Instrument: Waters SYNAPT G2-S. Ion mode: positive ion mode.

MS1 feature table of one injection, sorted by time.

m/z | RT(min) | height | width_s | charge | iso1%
566.456 | 22.02 | 2.9e2 | 5 | - | -
161.058 | 22.02 | 2.7e2 | 5 | - | -
141.982 | 22.02 | 2.2e2 | 5 | - | -
521.374 | 22.02 | 3.4e2 | 11 | - | -
251.043 | 22.02 | 2.6e2 | 2 | - | -
613.339 | 22.03 | 2.3e2 | 6 | - | -
310.298 | 22.03 | 4.6e2 | 2 | - | -
330.273 | 22.03 | 3.6e2 | 3 | - | -
516.412 | 22.03 | 3.5e2 | 3 | - | -
341.091 | 22.03 | 3.2e2 | 2 | - | -
523.333 | 22.03 | 2.2e2 | 1 | - | -
592.118 | 22.03 | 2.7e2 | 3 | - | -
381.271 | 22.04 | 3.0e2 | 3 | - | -
600.460 | 22.04 | 2.8e2 | 3 | - | -
613.349 | 22.04 | 2.2e2 | 3 | - | -
467.368 | 22.05 | 4.4e2 | 4 | - | -
752.546 | 22.05 | 2.6e2 | 2 | - | -
399.320 | 22.05 | 2.1e2 | 3 | - | -
507.246 | 22.05 | 4.6e2 | 7 | 1 | 39
457.323 | 22.05 | 2.2e2 | 4 | - | -
325.206 | 22.06 | 3.2e2 | 3 | - | -
551.278 | 22.06 | 2.9e2 | 3 | - | -
621.317 | 22.06 | 2.5e2 | 1 | - | -
368.420 | 22.06 | 2.4e2 | 7 | - | -
310.295 | 22.06 | 2.2e2 | 1 | - | -
723.045 | 22.06 | 3.4e2 | 3 | 2 | 109
384.315 | 22.06 | 3.3e2 | 4 | - | -
124.085 | 22.06 | 3.8e2 | 4 | - | -
427.275 | 22.06 | 3.1e2 | 2 | - | -
633.320 | 22.06 | 2.6e2 | 10 | - | -
579.316 | 22.06 | 2.6e2 | 2 | - | -
333.330 | 22.07 | 4.4e2 | 7 | - | -
441.314 | 22.07 | 3.3e2 | 3 | - | -
645.322 | 22.07 | 2.2e2 | 2 | - | -
356.287 | 22.07 | 4.4e2 | 3 | - | -
513.363 | 22.07 | 4.1e2 | 4 | - | -
360.358 | 22.07 | 2.8e2 | 1 | - | -
576.097 | 22.07 | 2.7e2 | 4 | - | -
681.576 | 22.07 | 2.4e2 | 4 | - | -
664.510 | 22.08 | 4.6e2 | 4 | - | -
577.303 | 22.08 | 4.0e2 | 1 | - | -
372.097 | 22.08 | 2.8e2 | 4 | - | -
270.099 | 22.08 | 3.0e2 | 2 | - | -
636.466 | 22.08 | 2.8e2 | 4 | - | -
550.628 | 22.09 | 3.3e2 | 2 | - | -
139.987 | 22.09 | 4.7e2 | 3 | - | -
531.397 | 22.09 | 3.2e2 | 1 | - | -
327.073 | 22.09 | 2.9e2 | 4 | - | -
609.350 | 22.09 | 2.4e2 | 2 | - | -
625.543 | 22.09 | 3.3e2 | 6 | - | -
567.380 | 22.09 | 2.7e2 | 2 | - | -
369.241 | 22.09 | 2.6e2 | 2 | - | -
726.612 | 22.09 | 2.5e2 | 1 | - | -
341.088 | 22.10 | 2.6e2 | 2 | - | -
595.312 | 22.10 | 2.5e2 | 3 | - | -
133.062 | 22.10 | 3.6e2 | 2 | - | -
652.576 | 22.10 | 2.8e2 | 3 | - | -
592.116 | 22.10 | 2.3e2 | 1 | - | -
712.510 | 22.10 | 2.3e2 | 4 | - | -
409.269 | 22.10 | 2.1e2 | 1 | - | -
578.662 | 22.11 | 2.5e2 | 2 | - | -
441.317 | 22.11 | 2.7e2 | 2 | - | -
513.369 | 22.11 | 2.6e2 | 2 | - | -
391.274 | 22.11 | 2.2e2 | 2 | - | -
226.178 | 22.12 | 3.6e2 | 7 | - | -
551.284 | 22.12 | 3.5e2 | 2 | - | -
600.456 | 22.12 | 3.3e2 | 2 | - | -
311.289 | 22.12 | 3.1e2 | 1 | - | -
488.386 | 22.12 | 2.8e2 | 4 | - | -
593.122 | 22.12 | 2.6e2 | 1 | - | -
682.557 | 22.12 | 2.2e2 | 1 | - | -
651.550 | 22.12 | 4.6e2 | 2 | - | -
384.317 | 22.12 | 2.5e2 | 1 | - | -
171.147 | 22.12 | 4.5e2 | 6 | - | -
228.192 | 22.12 | 3.1e2 | 1 | - | -
579.654 | 22.13 | 3.3e2 | 4 | - | -
723.044 | 22.13 | 2.3e2 | 11 | - | -
227.162 | 22.13 | 3.0e2 | 1 | - | -
163.146 | 22.13 | 3.0e2 | 4 | - | -
250.174 | 22.13 | 3.0e2 | 4 | - | -
95.085 | 22.13 | 2.6e2 | 9 | - | -
121.027 | 22.13 | 2.5e2 | 2 | - | -
175.146 | 22.13 | 2.4e2 | 2 | - | -
209.151 | 22.13 | 4.0e2 | 4 | - | -
556.428 | 22.13 | 3.2e2 | 7 | - | -
253.213 | 22.13 | 3.0e2 | 1 | - | -
131.085 | 22.14 | 2.3e2 | 7 | - | -
118.064 | 22.14 | 2.2e2 | 4 | - | -
181.157 | 22.15 | 3.5e2 | 3 | - | -
71.085 | 22.15 | 2.6e2 | 5 | - | -
784.558 | 22.15 | 2.6e2 | 2 | - | -
798.577 | 22.15 | 2.3e2 | 2 | 1 | 54
228.194 | 22.16 | 3.8e2 | 3 | - | -
191.141 | 22.16 | 3.4e2 | 6 | - | -
198.182 | 22.16 | 2.2e2 | 3 | - | -
173.130 | 22.17 | 4.2e2 | 8 | - | -
578.299 | 22.17 | 3.0e2 | 4 | - | -
748.025 | 22.17 | 2.3e2 | 5 | - | -
309.295 | 22.17 | 2.8e2 | 3 | - | -
193.156 | 22.17 | 2.5e2 | 4 | - | -
